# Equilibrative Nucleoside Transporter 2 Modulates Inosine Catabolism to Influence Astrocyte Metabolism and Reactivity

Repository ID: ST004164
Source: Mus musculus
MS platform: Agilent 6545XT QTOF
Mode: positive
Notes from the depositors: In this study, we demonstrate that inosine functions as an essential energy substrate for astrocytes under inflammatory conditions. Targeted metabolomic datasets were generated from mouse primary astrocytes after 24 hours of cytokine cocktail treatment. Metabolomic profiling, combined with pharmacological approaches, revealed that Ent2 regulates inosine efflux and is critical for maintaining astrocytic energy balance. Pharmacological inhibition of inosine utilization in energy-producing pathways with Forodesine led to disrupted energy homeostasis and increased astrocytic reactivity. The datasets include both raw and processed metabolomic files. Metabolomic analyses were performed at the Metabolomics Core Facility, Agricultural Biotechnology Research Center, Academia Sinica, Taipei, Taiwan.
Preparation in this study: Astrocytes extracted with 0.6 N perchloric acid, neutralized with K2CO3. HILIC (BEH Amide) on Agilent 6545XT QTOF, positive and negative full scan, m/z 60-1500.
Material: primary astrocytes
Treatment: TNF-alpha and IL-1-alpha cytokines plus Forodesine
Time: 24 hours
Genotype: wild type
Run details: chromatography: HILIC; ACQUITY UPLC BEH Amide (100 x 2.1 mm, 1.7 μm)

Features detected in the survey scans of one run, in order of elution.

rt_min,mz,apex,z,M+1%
5.95,344.058,1.1e3,-,-
5.95,124.086,3.9e2,-,-
5.96,425.362,3.4e2,-,-
5.97,165.054,3.9e2,-,-
5.98,95.060,3.1e2,-,-
5.98,437.302,3.4e2,-,-
6.00,123.055,2.8e2,-,-
6.02,164.929,3.4e2,-,-
6.03,139.094,3.0e2,-,-
6.04,200.095,1.2e3,-,-
6.04,138.066,6.9e2,-,-
6.04,98.060,4.8e2,-,-
6.04,119.087,3.4e2,-,-
6.05,444.031,1.3e3,-,-
6.05,70.065,1.0e3,-,-
6.05,152.070,3.8e2,-,-
6.05,88.076,3.1e2,-,-
6.06,466.012,4.5e2,-,-
6.06,481.986,3.7e2,-,-
6.06,115.087,3.2e2,-,-
6.07,438.117,5.3e2,-,-
6.07,152.057,5.2e2,-,-
6.07,142.947,4.2e2,-,-
6.07,133.098,4.1e2,-,-
6.07,218.859,3.8e2,-,-
6.07,95.060,3.4e2,-,-
6.07,503.967,3.3e2,-,-
6.08,251.982,3.7e2,-,-
6.08,114.103,6.0e2,-,-
6.08,98.976,4.9e2,-,-
6.08,103.086,4.3e2,-,-
6.08,112.088,4.1e2,-,-
6.08,429.240,3.6e2,-,-
6.08,111.044,2.7e2,-,-
6.09,196.877,6.3e2,-,-
6.09,144.927,4.4e2,-,-
6.09,979.481,4.4e2,-,-
6.09,212.851,4.1e2,-,-
6.09,734.863,4.0e2,-,-
6.09,177.124,2.5e2,-,-
6.10,142.142,3.8e2,-,-
6.10,237.194,2.5e2,-,-
6.11,180.904,6.8e2,-,-
6.11,203.223,4.1e2,-,-
6.11,139.094,4.0e2,-,-
6.12,146.165,1.3e3,-,-
6.12,112.112,1.2e3,-,-
6.12,99.099,3.2e2,-,-
6.13,176.876,3.7e2,-,-
6.14,127.075,4.6e2,-,-
6.14,437.097,4.1e2,-,-
6.15,544.912,1.1e3,-,-
6.15,124.076,4.2e2,-,-
6.15,502.000,3.5e2,-,-
6.16,528.938,4.9e2,-,-
6.16,566.893,4.1e2,-,-
6.16,132.077,3.6e2,-,-
6.16,124.086,3.1e2,-,-
6.17,463.317,3.5e2,-,-
6.17,123.117,3.0e2,-,-
6.18,128.070,5.1e2,-,-
6.18,115.076,4.7e2,-,-
6.18,425.362,3.6e2,-,-
6.18,556.135,6.8e2,-,-
6.18,100.076,4.6e2,-,-
6.18,337.142,3.9e2,-,-
6.18,98.061,2.9e2,-,-
6.19,105.954,7.7e2,-,-
6.19,210.196,4.9e2,-,-
6.19,114.066,4.6e2,-,-
6.19,166.062,4.4e2,-,-
6.19,212.094,3.1e2,-,-
6.19,165.054,3.1e2,-,-
6.20,375.098,8.1e2,-,-
6.20,258.110,7.6e2,-,-
6.20,111.080,5.7e2,-,-
6.20,810.136,4.0e2,-,-
6.20,206.055,3.9e2,-,-
6.20,586.254,3.5e2,-,-
6.21,744.081,1.2e3,-,-
6.21,657.121,8.1e2,-,-
6.21,484.115,6.2e2,-,-
6.21,130.050,6.0e2,-,-
6.21,669.077,4.9e2,-,-
6.21,935.969,3.6e2,2,138
6.21,235.060,3.3e2,-,-
6.22,137.097,4.0e2,-,-
6.22,689.068,4.0e2,-,-
6.22,263.052,3.3e2,-,-
6.22,154.086,3.2e2,-,-
6.23,673.095,1.0e3,-,-
6.23,84.045,8.5e2,-,-
6.23,695.076,3.9e2,-,-
6.23,446.135,3.8e2,-,-
6.23,307.083,7.9e2,-,-
6.23,109.064,5.9e2,-,-
6.23,308.091,4.6e2,-,-
6.23,711.051,3.7e2,-,-
6.23,427.377,3.6e2,-,-
6.23,172.181,3.5e2,-,-
6.24,101.060,5.0e2,-,-
6.24,180.998,3.9e2,-,-
6.24,281.048,3.3e2,-,-
6.25,183.102,3.4e2,-,-
6.26,359.124,4.5e2,-,-
6.26,123.055,4.0e2,-,-
6.26,121.064,3.2e2,-,-
6.27,82.065,1.2e3,-,-
6.27,301.152,1.1e3,-,-
6.27,205.035,4.4e2,-,-
6.30,153.138,6.1e2,-,-
6.30,130.141,4.9e2,-,-
6.30,463.317,3.1e2,-,-
6.31,90.935,5.4e2,-,-
6.31,629.242,5.1e2,-,-
6.32,164.929,4.5e2,-,-
6.32,437.302,4.2e2,-,-
6.33,139.095,2.9e2,-,-
6.34,521.945,4.6e2,-,-
6.34,137.097,3.4e2,-,-
6.35,505.972,6.5e2,-,-
6.36,147.113,9.2e2,-,-
6.36,95.024,4.5e2,-,-
6.36,251.982,4.3e2,-,-
6.36,429.239,3.6e2,-,-
6.36,250.986,3.3e2,-,-
6.37,102.091,3.4e2,-,-
6.38,413.213,9.0e2,-,-
6.38,125.071,4.8e2,-,-
6.38,85.065,4.2e2,-,-
6.38,110.071,8.8e2,-,-
6.38,156.148,3.7e2,-,-
6.38,142.947,3.5e2,-,-
6.39,196.877,5.2e2,-,-
6.39,195.138,5.0e2,-,-
6.39,123.117,3.2e2,-,-
6.39,157.170,2.7e2,-,-
6.40,143.117,3.2e2,-,-
6.40,132.077,2.7e2,-,-
6.41,246.155,1.0e3,-,-
6.42,180.904,6.3e2,-,-
6.42,320.218,4.8e2,-,-
6.42,112.076,4.5e2,-,-
6.42,225.206,2.9e2,-,-
6.47,567.960,3.3e2,-,-
6.48,583.933,4.7e2,-,-
6.48,359.124,3.0e2,-,-
6.48,545.978,9.0e2,-,-
6.48,561.952,6.0e2,-,-
6.48,152.070,3.5e2,-,-
6.48,132.077,2.6e2,-,-
6.49,337.142,2.5e2,-,-
6.51,140.056,4.2e2,-,-
6.51,119.087,3.0e2,-,-
6.53,108.080,4.9e2,-,-
6.53,152.070,4.0e2,-,-
6.53,195.122,3.3e2,-,-
6.54,463.317,3.7e2,-,-
6.54,165.054,3.7e2,-,-
6.54,391.284,3.4e2,-,-
6.55,123.117,3.3e2,-,-
6.56,153.091,4.6e2,-,-
6.58,171.149,1.0e3,-,-
6.58,95.060,2.7e2,-,-
6.59,484.275,1.1e3,1,26
6.59,421.328,3.9e2,-,-
6.59,176.123,2.9e2,-,-
6.60,113.046,4.9e2,-,-
6.60,121.040,3.0e2,-,-
6.60,246.181,2.7e2,-,-
6.62,157.170,2.8e2,-,-
6.63,154.086,3.2e2,-,-
6.65,147.113,8.3e2,-,-
6.65,143.154,6.5e2,-,-
6.66,129.102,6.0e2,-,-
6.66,183.102,3.4e2,-,-
6.67,137.097,3.3e2,-,-
6.68,115.076,3.8e2,-,-
6.68,434.262,3.3e2,-,-
6.68,198.197,1.1e3,-,-
6.69,111.044,3.9e2,-,-
6.73,56.049,3.4e2,-,-
6.73,195.122,3.0e2,-,-
6.77,132.077,2.8e2,-,-
6.78,160.901,1.3e3,-,-
6.78,55.054,6.9e2,-,-
6.78,124.076,4.7e2,-,-
6.78,176.875,3.7e2,-,-
6.78,139.094,2.8e2,-,-
6.78,218.859,2.3e2,-,-
6.79,110.096,9.8e2,-,-
6.79,156.148,3.4e2,-,-
6.79,436.090,3.0e2,-,-
6.80,95.060,3.4e2,-,-
6.81,227.186,4.0e2,-,-
6.82,113.115,2.7e2,-,-
6.83,100.076,1.1e3,-,-
6.83,157.169,3.0e2,-,-
6.83,391.283,2.5e2,-,-
6.83,142.032,6.6e2,-,-
6.83,112.076,4.2e2,-,-
6.84,203.223,9.6e2,-,-
6.84,117.103,9.3e2,-,-
6.84,111.080,6.2e2,-,-
6.85,244.147,5.5e2,-,-
6.86,230.132,4.0e2,-,-
6.86,325.160,3.8e2,-,-
6.87,291.184,6.5e2,-,-
6.87,310.187,4.0e2,-,-
6.88,194.117,9.4e2,-,-
6.88,90.111,2.9e2,-,-
6.91,99.099,4.6e2,-,-
6.92,109.065,4.1e2,-,-
6.92,199.132,3.5e2,-,-
6.92,375.098,3.5e2,-,-
6.93,139.094,3.7e2,-,-
6.93,183.102,3.5e2,-,-
6.93,119.087,3.4e2,-,-
6.93,154.085,2.9e2,-,-
6.94,143.089,3.4e2,-,-
6.94,123.056,2.8e2,-,-
6.95,152.070,3.7e2,-,-
6.95,212.094,3.2e2,-,-
6.96,358.252,1.3e3,-,-
6.96,142.142,5.3e2,-,-
6.96,187.144,4.7e2,-,-
6.96,156.139,3.6e2,-,-
6.97,112.076,4.5e2,-,-
6.97,425.362,3.8e2,-,-
6.97,195.138,3.2e2,-,-
6.98,95.060,3.9e2,-,-
6.98,132.076,3.0e2,-,-
6.98,463.318,2.6e2,-,-
6.99,105.954,4.0e2,-,-
6.99,101.060,3.8e2,-,-
7.00,94.065,3.0e2,-,-
7.02,251.982,3.8e2,-,-
7.05,130.142,6.1e2,-,-
7.06,437.302,2.8e2,-,-
7.06,180.998,2.8e2,-,-
7.07,725.004,4.4e2,3,124
7.07,109.065,4.6e2,-,-
7.07,111.044,3.6e2,-,-
7.07,156.148,3.2e2,-,-
7.07,182.081,3.1e2,-,-
7.08,147.169,3.9e2,-,-
7.08,121.064,2.9e2,-,-
7.08,85.065,2.8e2,-,-
7.09,375.098,4.2e2,-,-
7.11,391.284,3.1e2,-,-
7.11,95.060,2.9e2,-,-
7.11,90.111,2.9e2,-,-
7.12,299.190,3.7e2,-,-
7.13,239.115,4.4e2,-,-
7.14,427.377,3.1e2,-,-
7.15,195.122,3.6e2,-,-
7.15,137.097,3.3e2,-,-
7.17,107.086,3.5e2,-,-
7.17,109.064,4.0e2,-,-
7.18,165.054,3.5e2,-,-
7.21,124.086,3.1e2,-,-
7.21,139.095,3.0e2,-,-
7.22,726.222,5.5e2,-,-
7.22,726.508,8.8e2,-,-
7.22,726.651,7.6e2,-,-
7.22,726.365,6.5e2,-,-
7.22,726.793,5.9e2,-,-
7.22,427.377,3.7e2,-,-
7.22,726.936,3.1e2,-,-
7.22,237.194,2.7e2,-,-
7.23,847.257,6.7e2,-,-
7.23,1016.506,4.1e2,-,-
7.23,182.081,3.7e2,-,-
7.23,1016.707,3.5e2,-,-
7.24,847.090,4.2e2,3,176
7.26,155.070,4.8e2,-,-
7.26,281.048,2.6e2,-,-
7.27,98.975,5.2e2,-,-
7.27,169.133,2.8e2,-,-
7.27,154.086,2.3e2,-,-
7.28,157.169,3.1e2,-,-
7.28,183.102,2.9e2,-,-
7.30,82.914,5.6e2,-,-
7.30,337.141,2.3e2,-,-
7.31,195.123,3.5e2,-,-
7.32,140.126,5.5e2,-,-
7.32,391.284,3.7e2,-,-
7.32,85.065,2.7e2,-,-
7.32,123.117,2.6e2,-,-
7.32,111.080,5.7e2,-,-
7.32,299.207,5.0e2,-,-
7.32,124.076,3.9e2,-,-
7.32,90.111,3.3e2,-,-
7.35,147.169,3.5e2,-,-
7.35,463.316,2.7e2,-,-
7.36,172.181,4.3e2,-,-
7.37,159.168,1.0e3,-,-
7.37,128.126,5.6e2,-,-
7.39,250.987,4.4e2,-,-
7.39,101.060,4.0e2,-,-
7.39,107.086,3.4e2,-,-
7.39,180.904,3.2e2,-,-
7.40,425.362,3.7e2,-,-
7.41,124.086,2.8e2,-,-
7.42,195.138,3.9e2,-,-
7.42,137.097,3.4e2,-,-
7.42,281.048,3.1e2,-,-
7.42,429.240,2.8e2,-,-
7.43,251.982,3.4e2,-,-
7.43,157.169,3.3e2,-,-
7.43,413.265,2.9e2,-,-
7.44,706.226,7.8e2,-,-
7.44,156.148,2.9e2,-,-
7.45,988.111,5.3e2,-,-
7.45,988.514,4.2e2,-,-
7.45,165.054,3.4e2,-,-
7.45,119.087,3.1e2,-,-
7.46,706.083,8.8e2,-,-
7.46,823.595,7.8e2,-,-
7.46,617.949,7.5e2,-,-
7.46,705.940,7.5e2,-,-
7.46,706.369,7.3e2,-,-
7.46,618.074,6.5e2,-,-
7.46,618.199,6.0e2,-,-
7.46,617.824,5.1e2,-,-
7.46,706.512,4.7e2,-,-
7.46,823.930,4.4e2,-,-
7.46,152.070,4.0e2,-,-
7.47,823.427,4.4e2,3,131
7.47,112.076,4.1e2,-,-
7.47,143.117,3.7e2,-,-
7.47,109.064,3.4e2,-,-
7.47,337.141,2.9e2,-,-
7.47,125.070,3.5e2,-,-
7.47,95.060,3.3e2,-,-
7.50,96.081,1.1e3,-,-
7.50,142.122,3.2e2,-,-
7.52,195.122,3.3e2,-,-
7.52,123.055,2.7e2,-,-
7.53,108.044,4.3e2,-,-
7.53,121.040,3.4e2,-,-
7.53,124.086,2.7e2,-,-
7.54,156.148,3.1e2,-,-
7.54,119.087,3.0e2,-,-
7.55,84.045,4.3e2,-,-
7.56,107.086,3.4e2,-,-
7.56,180.904,3.2e2,-,-
7.56,157.169,2.8e2,-,-
7.57,128.070,5.5e2,-,-
7.57,111.080,4.9e2,-,-
7.59,210.196,3.9e2,-,-
7.59,183.102,3.5e2,-,-
7.61,1013.297,3.4e2,-,-
7.62,721.218,1.2e3,-,-
7.62,623.942,9.0e2,2,76
7.62,841.084,9.0e2,3,79
7.62,621.945,8.3e2,-,-
7.62,721.360,8.1e2,-,-
7.62,1242.127,7.7e2,-,-
7.62,724.646,6.2e2,-,-
7.62,834.413,6.0e2,3,79
7.62,713.648,5.7e2,-,-
7.62,832.420,5.6e2,-,-
7.62,1005.494,5.3e2,-,-
7.62,1013.496,5.3e2,-,-
7.62,1014.097,4.7e2,-,-
7.62,205.035,4.0e2,-,-
7.62,845.083,3.9e2,3,123
7.62,337.141,3.2e2,-,-
7.62,997.499,1.2e3,-,-
7.62,624.317,1.2e3,-,-
7.62,1241.626,1.2e3,-,-
7.62,1241.375,1.0e3,2,124
7.62,858.414,9.6e2,3,100
7.62,1001.094,9.6e2,1,79
7.62,1001.295,9.4e2,1,94
7.62,858.247,8.6e2,3,99
7.62,713.504,8.3e2,-,-
7.62,1000.894,8.0e2,1,89
7.62,735.928,7.3e2,-,-
7.62,715.500,7.3e2,1,55
7.62,721.502,7.3e2,-,-
7.62,1001.696,7.2e2,1,64
7.62,1030.093,7.1e2,-,-
7.62,716.360,7.1e2,-,-
7.62,1029.894,6.9e2,-,-
7.62,834.580,6.9e2,-,-
7.62,715.642,6.6e2,1,46
7.62,712.789,6.5e2,-,-
7.62,720.932,6.4e2,-,-
7.62,840.917,6.3e2,3,113
7.62,736.071,5.9e2,-,-
7.62,715.213,5.5e2,-,-
7.62,1029.692,5.3e2,-,-
7.62,1013.895,5.2e2,-,-
7.62,1014.298,5.2e2,-,-
7.62,716.072,5.1e2,-,-
7.62,844.915,5.0e2,3,98
7.62,725.074,4.7e2,-,-
7.62,724.932,4.7e2,-,-
